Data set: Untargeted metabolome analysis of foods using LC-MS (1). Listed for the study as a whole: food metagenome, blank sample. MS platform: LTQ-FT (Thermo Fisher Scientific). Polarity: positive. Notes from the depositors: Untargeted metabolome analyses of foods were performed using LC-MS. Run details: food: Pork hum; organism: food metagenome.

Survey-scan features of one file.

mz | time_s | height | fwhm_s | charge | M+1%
964.820 | 2729 | 1.4e5 | 94 | - | -
950.517 | 2734 | 1.9e5 | 20 | - | -
981.545 | 2734 | 1.6e5 | 20 | - | -
1007.301 | 2739 | 2.0e5 | 14 | - | -
1124.109 | 2739 | 1.7e5 | 30 | - | -
991.561 | 2739 | 4.9e4 | 32 | - | -
1285.629 | 2745 | 2.0e5 | 16 | - | -
807.402 | 2745 | 1.8e5 | 11 | - | -
597.857 | 2745 | 1.6e5 | 20 | 2 | 52
986.746 | 2745 | 1.2e5 | 17 | - | -
1159.583 | 2745 | 8.8e4 | 20 | - | -
863.988 | 2745 | 6.6e4 | 25 | - | -
1190.598 | 2748 | 2.3e5 | 10 | - | -
779.935 | 2748 | 2.1e5 | 20 | 2 | 67
547.841 | 2748 | 1.1e5 | 15 | - | -
959.673 | 2748 | 8.3e4 | 20 | - | -
1270.114 | 2750 | 2.2e5 | 10 | - | -
1039.922 | 2750 | 1.6e5 | 10 | - | -
1194.711 | 2750 | 1.4e5 | 15 | - | -
1038.919 | 2752 | 1.6e5 | 10 | 3 | 176
952.499 | 2752 | 9.4e4 | 25 | - | -
779.445 | 2752 | 7.4e4 | 10 | - | -
633.872 | 2752 | 5.6e4 | 25 | - | -
1212.578 | 2755 | 2.3e5 | 12 | 3 | 166
653.358 | 2760 | 1.2e5 | 25 | 2 | 67
921.514 | 2764 | 2.3e5 | 21 | - | -
967.424 | 2764 | 7.9e4 | 39 | - | -
611.358 | 2768 | 2.1e5 | 25 | 2 | 62
867.216 | 2772 | 2.3e5 | 25 | - | -
1214.604 | 2772 | 1.4e5 | 22 | - | -
709.992 | 2772 | 1.3e5 | 20 | - | -
619.870 | 2772 | 1.3e5 | 25 | - | -
1238.743 | 2772 | 1.2e5 | 16 | - | -
924.490 | 2776 | 2.3e5 | 40 | 2 | 115
642.696 | 2776 | 6.0e4 | 20 | - | -
685.040 | 2780 | 2.4e5 | 14 | 3 | 144
562.070 | 2780 | 7.3e4 | 30 | - | -
1204.926 | 2784 | 2.2e5 | 26 | - | -
960.523 | 2784 | 1.6e5 | 15 | - | -
1091.563 | 2790 | 1.7e5 | 19 | - | -
560.759 | 2795 | 6.8e4 | 49 | - | -
747.087 | 2800 | 1.1e5 | 78 | - | -
675.746 | 2800 | 7.7e4 | 78 | - | -
1035.566 | 2803 | 1.7e5 | 28 | - | -
688.872 | 2803 | 9.2e4 | 13 | - | -
749.831 | 2806 | 7.6e4 | 14 | - | -
1198.570 | 2809 | 2.3e5 | 14 | - | -
967.152 | 2809 | 2.3e5 | 17 | - | -
655.383 | 2809 | 2.2e5 | 31 | 2 | 61
663.894 | 2809 | 1.3e5 | 15 | 2 | 44
801.174 | 2813 | 2.2e5 | 15 | 2 | 63
687.849 | 2813 | 1.3e5 | 18 | 2 | 65
841.124 | 2824 | 7.2e4 | 54 | - | -
822.121 | 2829 | 2.3e5 | 20 | - | -
677.397 | 2829 | 1.8e5 | 27 | 2 | 77
797.776 | 2829 | 1.3e5 | 35 | 3 | 184
572.345 | 2839 | 1.3e5 | 26 | - | -
957.493 | 2845 | 2.3e5 | 32 | - | -
699.408 | 2845 | 1.3e5 | 35 | - | -
562.949 | 2850 | 1.6e5 | 98 | - | -
609.146 | 2853 | 2.0e5 | 22 | - | -
1124.103 | 2855 | 1.7e5 | 37 | - | -
673.220 | 2858 | 1.4e5 | 37 | - | -
750.199 | 2860 | 1.7e5 | 119 | - | -
615.787 | 2860 | 1.3e5 | 34 | - | -
560.753 | 2860 | 9.0e4 | 49 | - | -
738.449 | 2862 | 2.1e5 | 61 | 2 | 83
562.949 | 2863 | 2.2e5 | 78 | - | -
563.831 | 2863 | 1.9e5 | 95 | - | -
561.193 | 2863 | 1.9e5 | 92 | - | -
1072.895 | 2863 | 1.7e5 | 16 | - | -
1053.375 | 2863 | 1.5e5 | 15 | - | -
560.319 | 2863 | 1.4e5 | 101 | - | -
1122.328 | 2863 | 1.2e5 | 14 | - | -
518.833 | 2863 | 1.1e5 | 16 | - | -
804.925 | 2866 | 1.5e5 | 18 | - | -
519.210 | 2866 | 1.2e5 | 39 | - | -
602.348 | 2868 | 2.3e5 | 12 | - | -
962.241 | 2868 | 2.3e5 | 13 | - | -
813.464 | 2868 | 2.2e5 | 12 | - | -
517.715 | 2870 | 1.8e5 | 79 | - | -
677.015 | 2870 | 1.4e5 | 88 | - | -
760.464 | 2878 | 1.2e5 | 11 | - | -
748.637 | 2882 | 1.4e5 | 28 | - | -
638.325 | 2887 | 1.9e5 | 14 | - | -
609.145 | 2887 | 1.1e5 | 18 | - | -
1125.885 | 2892 | 1.5e5 | 26 | - | -
731.965 | 2894 | 2.2e5 | 12 | - | -
1007.297 | 2894 | 2.2e5 | 17 | - | -
964.828 | 2894 | 2.1e5 | 15 | - | -
675.746 | 2896 | 1.3e5 | 64 | - | -
614.737 | 2898 | 1.7e5 | 51 | - | -
1007.042 | 2898 | 1.3e5 | 9 | - | -
245.129 | 2898 | 1.2e5 | 15 | - | -
962.244 | 2900 | 2.3e5 | 66 | - | -
747.088 | 2900 | 1.7e5 | 23 | - | -
1139.613 | 2900 | 1.0e5 | 11 | - | -
897.513 | 2902 | 2.2e5 | 14 | - | -
1017.771 | 2902 | 1.9e5 | 22 | - | -
579.134 | 2902 | 1.6e5 | 21 | - | -
871.463 | 2902 | 1.2e5 | 12 | - | -
562.071 | 2902 | 9.8e4 | 8 | - | -
842.234 | 2904 | 1.4e5 | 10 | - | -
1122.632 | 2905 | 2.4e5 | 9 | - | -
967.411 | 2905 | 1.6e5 | 20 | - | -
1010.038 | 2910 | 2.0e5 | 21 | 2 | 110
584.343 | 2910 | 1.3e5 | 8 | - | -
674.481 | 2910 | 9.3e4 | 19 | - | -
638.318 | 2912 | 2.3e5 | 15 | 2 | 85
921.498 | 2912 | 1.7e5 | 21 | - | -
1009.783 | 2912 | 8.9e4 | 17 | - | -
520.337 | 2912 | 6.0e4 | 12 | - | -
1085.319 | 2917 | 1.3e5 | 17 | 2 | 195
1085.580 | 2922 | 2.1e5 | 17 | - | -
1110.589 | 2922 | 2.0e5 | 12 | 3 | 102
1237.611 | 2922 | 1.5e5 | 18 | - | -
517.715 | 2924 | 1.5e5 | 32 | - | -
1111.620 | 2924 | 7.5e4 | 18 | - | -
846.071 | 2926 | 6.8e4 | 28 | - | -
562.071 | 2929 | 7.1e4 | 39 | - | -
998.068 | 2933 | 2.1e5 | 18 | - | -
665.387 | 2933 | 1.9e5 | 14 | 3 | 85
612.641 | 2935 | 1.0e5 | 41 | - | -
855.211 | 2938 | 1.1e5 | 13 | - | -
1312.122 | 2940 | 1.7e5 | 13 | - | -
528.293 | 2942 | 1.6e5 | 25 | - | -
1251.284 | 2942 | 7.4e4 | 13 | - | -
911.484 | 2944 | 6.9e4 | 20 | - | -
911.693 | 2948 | 9.6e4 | 16 | - | -
489.139 | 2948 | 8.1e4 | 13 | - | -
1120.613 | 2948 | 7.7e4 | 55 | - | -
784.953 | 2951 | 2.4e5 | 16 | - | -
773.748 | 2951 | 2.2e5 | 16 | - | -
784.752 | 2951 | 2.2e5 | 13 | - | -
785.150 | 2951 | 1.6e5 | 13 | - | -
980.438 | 2951 | 1.6e5 | 19 | - | -
773.948 | 2951 | 1.4e5 | 16 | - | -
965.927 | 2951 | 1.2e5 | 13 | - | -
785.354 | 2951 | 9.5e4 | 16 | - | -
747.087 | 2951 | 7.2e4 | 12 | - | -
966.937 | 2955 | 1.5e5 | 23 | - | -
1060.075 | 2957 | 1.2e5 | 19 | - | -
586.361 | 2957 | 9.5e4 | 12 | - | -
685.317 | 2957 | 6.0e4 | 21 | - | -
1060.314 | 2960 | 1.7e5 | 19 | - | -
614.060 | 2963 | 1.0e5 | 21 | - | -
541.094 | 2966 | 5.6e4 | 21 | - | -
632.171 | 2970 | 1.4e5 | 21 | - | -
981.524 | 2970 | 7.7e4 | 18 | - | -
517.345 | 2970 | 3.0e4 | 24 | - | -
744.914 | 2973 | 1.8e5 | 15 | 2 | 72
829.966 | 2973 | 1.2e5 | 15 | 2 | 81
981.041 | 2973 | 7.5e4 | 18 | - | -
560.321 | 2973 | 5.8e4 | 77 | - | -
1295.628 | 2976 | 2.4e5 | 18 | 1 | 69
959.522 | 2976 | 1.8e5 | 25 | - | -
673.220 | 2976 | 5.1e4 | 61 | - | -
648.317 | 2979 | 2.0e5 | 15 | 2 | 62
1354.621 | 2979 | 5.5e4 | 16 | - | -
878.481 | 2981 | 1.0e5 | 23 | 3 | 113
747.087 | 2981 | 5.7e4 | 77 | - | -
519.711 | 2981 | 2.5e4 | 29 | - | -
753.272 | 2985 | 1.4e5 | 23 | - | -
753.556 | 2985 | 1.4e5 | 23 | - | -
753.416 | 2985 | 1.4e5 | 23 | - | -
883.479 | 2985 | 1.1e5 | 14 | - | -
815.396 | 2985 | 8.9e4 | 23 | - | -
878.649 | 2985 | 8.6e4 | 31 | 3 | 113
883.232 | 2985 | 5.5e4 | 21 | 2 | 106
753.132 | 2990 | 7.4e4 | 29 | - | -
939.513 | 2990 | 7.2e4 | 23 | - | -
1091.566 | 2999 | 2.3e5 | 25 | 1 | 62
1055.625 | 2999 | 2.2e5 | 20 | - | -
994.431 | 3010 | 1.9e5 | 21 | 1 | 65
524.370 | 3010 | 1.6e4 | 33 | - | -
648.316 | 3015 | 7.8e4 | 20 | - | -
962.235 | 3015 | 4.4e4 | 142 | - | -
931.268 | 3020 | 2.2e5 | 21 | 2 | 87
959.985 | 3020 | 2.1e5 | 27 | 2 | 94
732.723 | 3020 | 1.2e5 | 27 | 3 | 116
1098.582 | 3020 | 1.2e5 | 27 | 2 | 139
913.754 | 3020 | 9.0e4 | 19 | - | -
1023.446 | 3025 | 2.0e5 | 19 | - | -
966.106 | 3025 | 2.4e4 | 60 | - | -
496.304 | 3037 | 5.5e4 | 12 | - | -
929.515 | 3037 | 5.2e4 | 38 | - | -
633.310 | 3037 | 4.6e4 | 27 | - | -
614.737 | 3037 | 4.2e4 | 145 | - | -
1050.288 | 3040 | 1.6e5 | 12 | - | -
943.527 | 3040 | 1.5e5 | 17 | 1 | 52
1050.038 | 3040 | 1.3e5 | 13 | 2 | 86
697.049 | 3043 | 1.5e5 | 16 | 3 | 118
930.820 | 3043 | 5.6e4 | 19 | - | -
959.513 | 3047 | 1.1e5 | 14 | 1 | 62
1337.656 | 3047 | 7.6e4 | 30 | 1 | 50
609.146 | 3053 | 7.0e4 | 21 | - | -
519.210 | 3053 | 3.9e4 | 76 | - | -
626.173 | 3053 | 3.1e4 | 19 | - | -
887.480 | 3057 | 1.5e5 | 13 | 2 | 89
1121.572 | 3057 | 5.7e4 | 16 | 1 | 106
957.511 | 3057 | 2.3e4 | 32 | - | -
1121.891 | 3062 | 7.0e4 | 11 | - | -
848.133 | 3062 | 4.3e4 | 13 | - | -
1017.546 | 3062 | 4.0e4 | 28 | 1 | 53
783.456 | 3062 | 2.1e4 | 30 | - | -
944.101 | 3064 | 4.7e4 | 9 | - | -
729.422 | 3064 | 1.9e4 | 14 | - | -
677.320 | 3066 | 1.1e5 | 14 | 2 | 76
847.056 | 3066 | 2.1e4 | 16 | - | -
944.780 | 3066 | 1.9e4 | 9 | - | -
1353.636 | 3069 | 2.4e5 | 14 | 1 | 75
1251.610 | 3069 | 8.2e4 | 11 | 1 | 125
1150.071 | 3069 | 4.3e4 | 14 | 1 | 55
993.420 | 3069 | 4.1e4 | 13 | - | -
247.081 | 3069 | 3.0e4 | 14 | - | -
661.139 | 3069 | 2.7e4 | 50 | - | -
623.299 | 3070 | 2.2e5 | 18 | 2 | 76
1245.585 | 3070 | 1.0e5 | 18 | 1 | 63
698.030 | 3070 | 6.9e4 | 13 | - | -
1046.037 | 3070 | 6.5e4 | 15 | 2 | 137
1036.193 | 3070 | 4.2e4 | 11 | - | -
562.070 | 3070 | 3.2e4 | 119 | - | -
271.060 | 3070 | 3.0e4 | 18 | - | -
959.667 | 3070 | 2.7e4 | 37 | - | -
518.459 | 3070 | 2.2e4 | 56 | - | -
362.252 | 3070 | 1.6e4 | 23 | - | -
337.113 | 3070 | 1.6e4 | 11 | - | -
698.364 | 3072 | 4.2e4 | 13 | - | -
944.541 | 3072 | 2.5e4 | 11 | - | -
249.206 | 3072 | 1.8e4 | 45 | - | -
734.916 | 3075 | 6.6e4 | 20 | 2 | 66
1087.866 | 3075 | 5.2e4 | 14 | - | -
516.971 | 3075 | 2.8e4 | 49 | - | -
671.963 | 3075 | 1.7e4 | 32 | - | -
579.134 | 3079 | 8.5e4 | 25 | 1 | 24
1111.875 | 3079 | 8.3e4 | 17 | - | -
1112.226 | 3079 | 5.0e4 | 22 | - | -
596.160 | 3079 | 4.0e4 | 25 | - | -
561.123 | 3079 | 2.6e4 | 32 | - | -
978.914 | 3079 | 2.2e4 | 24 | - | -
719.417 | 3079 | 2.2e4 | 25 | - | -
519.209 | 3084 | 3.4e4 | 142 | - | -
1221.626 | 3089 | 1.5e5 | 18 | - | -
698.411 | 3089 | 4.2e4 | 16 | - | -
890.460 | 3093 | 1.5e5 | 14 | 2 | 120
914.509 | 3093 | 7.9e4 | 18 | 3 | 158
832.470 | 3093 | 5.4e4 | 12 | 2 | 134
899.475 | 3093 | 2.6e4 | 14 | - | -
1215.568 | 3097 | 4.6e4 | 18 | - | -
843.093 | 3097 | 4.0e4 | 160 | - | -
929.501 | 3099 | 1.9e4 | 27 | - | -
1033.539 | 3099 | 1.6e4 | 9 | - | -
706.323 | 3101 | 8.2e4 | 26 | 2 | 71
763.756 | 3101 | 3.5e4 | 9 | 3 | 161
767.947 | 3103 | 7.1e4 | 18 | 2 | 92
946.992 | 3103 | 6.8e4 | 18 | - | -
395.118 | 3103 | 2.4e4 | 9 | - | -
331.205 | 3103 | 2.2e4 | 9 | - | -
1089.591 | 3103 | 1.6e4 | 31 | - | -
993.524 | 3106 | 4.1e4 | 14 | - | -
677.017 | 3106 | 3.0e4 | 41 | - | -
748.639 | 3106 | 2.6e4 | 58 | - | -
801.456 | 3111 | 2.3e5 | 22 | 2 | 91
1127.655 | 3111 | 2.2e5 | 25 | 2 | 149
1105.578 | 3111 | 1.7e5 | 25 | 1 | 70
1119.556 | 3111 | 1.6e5 | 18 | 1 | 72
991.518 | 3111 | 1.5e5 | 25 | - | -
783.453 | 3111 | 1.3e5 | 18 | - | -
1091.564 | 3111 | 9.7e4 | 20 | 1 | 65
867.539 | 3111 | 3.5e4 | 20 | - | -
757.885 | 3111 | 3.5e4 | 14 | - | -
624.306 | 3111 | 3.1e4 | 26 | - | -
862.466 | 3111 | 2.6e4 | 20 | - | -
309.207 | 3111 | 1.9e4 | 12 | - | -
960.526 | 3115 | 3.7e4 | 32 | - | -
885.903 | 3120 | 2.1e5 | 12 | 2 | 88
772.760 | 3120 | 9.6e4 | 26 | 3 | 143
1158.644 | 3120 | 7.8e4 | 21 | 2 | 160
856.166 | 3120 | 3.2e4 | 17 | - | -
623.299 | 3125 | 7.2e4 | 12 | - | -
574.244 | 3127 | 1.3e5 | 21 | 1 | 27
750.199 | 3127 | 3.1e4 | 68 | - | -
698.326 | 3127 | 3.1e4 | 26 | - | -
1159.651 | 3130 | 5.3e4 | 21 | 2 | 82
959.690 | 3130 | 2.6e4 | 16 | - | -
847.048 | 3130 | 1.7e4 | 29 | - | -
1107.561 | 3132 | 1.9e5 | 23 | 1 | 55
379.123 | 3132 | 1.1e5 | 18 | - | -
1356.634 | 3132 | 7.6e4 | 18 | - | -
685.832 | 3132 | 4.2e4 | 18 | - | -
420.150 | 3132 | 4.0e4 | 13 | - | -
668.315 | 3132 | 3.7e4 | 22 | 2 | 77
1077.552 | 3132 | 3.4e4 | 21 | - | -
688.306 | 3132 | 3.1e4 | 16 | - | -
562.948 | 3132 | 2.8e4 | 58 | - | -
1192.570 | 3132 | 2.4e4 | 21 | - | -
561.193 | 3132 | 2.3e4 | 63 | - | -
610.565 | 3132 | 2.1e4 | 52 | - | -
612.644 | 3136 | 3.3e4 | 76 | - | -
560.321 | 3136 | 2.2e4 | 46 | - | -
974.912 | 3140 | 6.0e4 | 26 | - | -
975.169 | 3140 | 6.0e4 | 14 | - | -
666.802 | 3140 | 4.0e4 | 15 | - | -
945.517 | 3140 | 3.2e4 | 20 | - | -
675.747 | 3140 | 2.5e4 | 56 | - | -
1122.349 | 3140 | 2.0e4 | 41 | - | -
1307.631 | 3143 | 1.2e5 | 20 | 1 | 73
915.499 | 3143 | 1.1e5 | 20 | 1 | 48
717.430 | 3143 | 7.3e4 | 20 | - | -
888.518 | 3147 | 8.9e4 | 17 | 3 | 196
783.460 | 3147 | 1.6e4 | 37 | - | -
617.295 | 3152 | 7.0e4 | 22 | 1 | 39
1029.526 | 3152 | 4.0e4 | 20 | - | -
943.530 | 3152 | 1.7e4 | 24 | - | -
1191.583 | 3156 | 2.4e5 | 20 | 1 | 59
813.463 | 3156 | 1.4e5 | 20 | 1 | 41
859.504 | 3156 | 8.4e4 | 26 | 2 | 108
475.123 | 3156 | 8.2e4 | 23 | - | -
677.019 | 3156 | 2.2e4 | 113 | - | -
767.445 | 3167 | 2.8e4 | 14 | - | -
1395.643 | 3168 | 1.5e5 | 9 | 1 | 67
706.838 | 3168 | 7.0e4 | 18 | 2 | 77
247.081 | 3168 | 3.1e4 | 18 | - | -
773.426 | 3168 | 2.3e4 | 23 | 3 | 106
747.085 | 3168 | 2.2e4 | 23 | - | -
481.132 | 3168 | 2.0e4 | 61 | - | -
846.071 | 3168 | 1.6e4 | 37 | - | -
1088.012 | 3171 | 3.8e4 | 27 | 2 | 175
421.133 | 3171 | 2.9e4 | 18 | - | -
613.689 | 3171 | 1.4e4 | 33 | - | -
1366.647 | 3173 | 3.8e4 | 12 | 2 | 140
1338.118 | 3173 | 3.6e4 | 11 | - | -
1396.141 | 3173 | 1.6e4 | 11 | - | -
616.291 | 3174 | 2.2e5 | 40 | - | -
1337.642 | 3174 | 1.4e5 | 23 | 1 | 91
668.329 | 3174 | 9.2e4 | 16 | - | -
560.316 | 3174 | 2.4e4 | 60 | - | -
1091.562 | 3176 | 6.8e4 | 18 | 1 | 57
831.450 | 3176 | 4.1e4 | 10 | 1 | 57
641.223 | 3176 | 3.9e4 | 12 | - | -
1297.615 | 3176 | 1.4e4 | 21 | - | -
1066.630 | 3179 | 7.2e4 | 16 | - | -
945.504 | 3179 | 5.6e4 | 21 | - | -
748.631 | 3179 | 2.1e4 | 17 | - | -
651.304 | 3179 | 2.1e4 | 21 | - | -
662.314 | 3183 | 6.6e4 | 19 | 2 | 55
533.817 | 3183 | 5.4e4 | 21 | 2 | 68
839.166 | 3183 | 1.5e4 | 27 | - | -
845.078 | 3183 | 1.3e4 | 23 | - | -
899.173 | 3188 | 8.1e4 | 19 | 3 | 166
783.451 | 3188 | 5.5e4 | 23 | 1 | 34
750.890 | 3188 | 4.2e4 | 10 | 2 | 87
1161.568 | 3192 | 6.7e4 | 20 | - | -
707.829 | 3192 | 2.3e4 | 16 | - | -
1076.575 | 3192 | 1.9e4 | 18 | - | -
1059.937 | 3192 | 1.7e4 | 14 | 3 | 141
1207.578 | 3195 | 8.4e4 | 7 | 1 | 57
574.244 | 3195 | 2.3e4 | 7 | - | -
991.511 | 3199 | 4.1e4 | 28 | - | -
510.326 | 3199 | 3.0e4 | 25 | - | -
377.199 | 3199 | 2.8e4 | 21 | - | -
475.290 | 3199 | 1.9e4 | 23 | - | -
1103.560 | 3199 | 1.8e4 | 10 | - | -
938.206 | 3208 | 9.9e4 | 22 | 3 | 113
421.133 | 3208 | 8.5e4 | 20 | - | -
699.647 | 3208 | 8.3e4 | 16 | 2 | 53
699.898 | 3208 | 7.1e4 | 16 | - | -
1398.299 | 3208 | 6.9e4 | 16 | - | -
1293.635 | 3208 | 5.2e4 | 22 | 1 | 116
1398.843 | 3208 | 5.0e4 | 17 | - | -
943.526 | 3208 | 4.4e4 | 14 | - | -
517.715 | 3208 | 2.8e4 | 198 | - | -
750.201 | 3208 | 2.8e4 | 97 | - | -
198.185 | 3208 | 1.7e4 | 57 | - | -
940.195 | 3208 | 1.6e4 | 21 | - | -
614.738 | 3213 | 2.8e4 | 123 | - | -
1242.004 | 3213 | 2.6e4 | 19 | 3 | 209
967.414 | 3213 | 2.5e4 | 62 | - | -
563.829 | 3213 | 1.9e4 | 48 | - | -
829.458 | 3216 | 7.1e4 | 14 | 1 | 45
747.084 | 3216 | 2.2e4 | 18 | - | -
247.081 | 3216 | 1.9e4 | 15 | - | -
1191.582 | 3219 | 2.1e5 | 18 | 1 | 74
813.463 | 3219 | 1.3e5 | 20 | 1 | 51
596.796 | 3219 | 2.9e4 | 13 | - | -
458.282 | 3219 | 1.4e4 | 29 | - | -
698.324 | 3220 | 1.0e5 | 11 | 2 | 74
516.970 | 3220 | 2.6e4 | 81 | - | -
1105.556 | 3222 | 2.0e4 | 11 | - | -
734.316 | 3222 | 1.8e4 | 9 | - | -
673.219 | 3222 | 1.7e4 | 29 | - | -
959.519 | 3224 | 1.9e5 | 24 | 1 | 51
616.291 | 3224 | 3.4e4 | 13 | - | -
1380.654 | 3224 | 2.8e4 | 20 | - | -
562.070 | 3224 | 2.1e4 | 30 | - | -
662.832 | 3224 | 1.8e4 | 9 | - | -
1275.028 | 3226 | 2.8e4 | 19 | 3 | 216
956.769 | 3228 | 4.8e4 | 20 | 2 | 101
956.511 | 3228 | 2.0e4 | 13 | - | -
620.329 | 3231 | 9.0e4 | 15 | 3 | 84
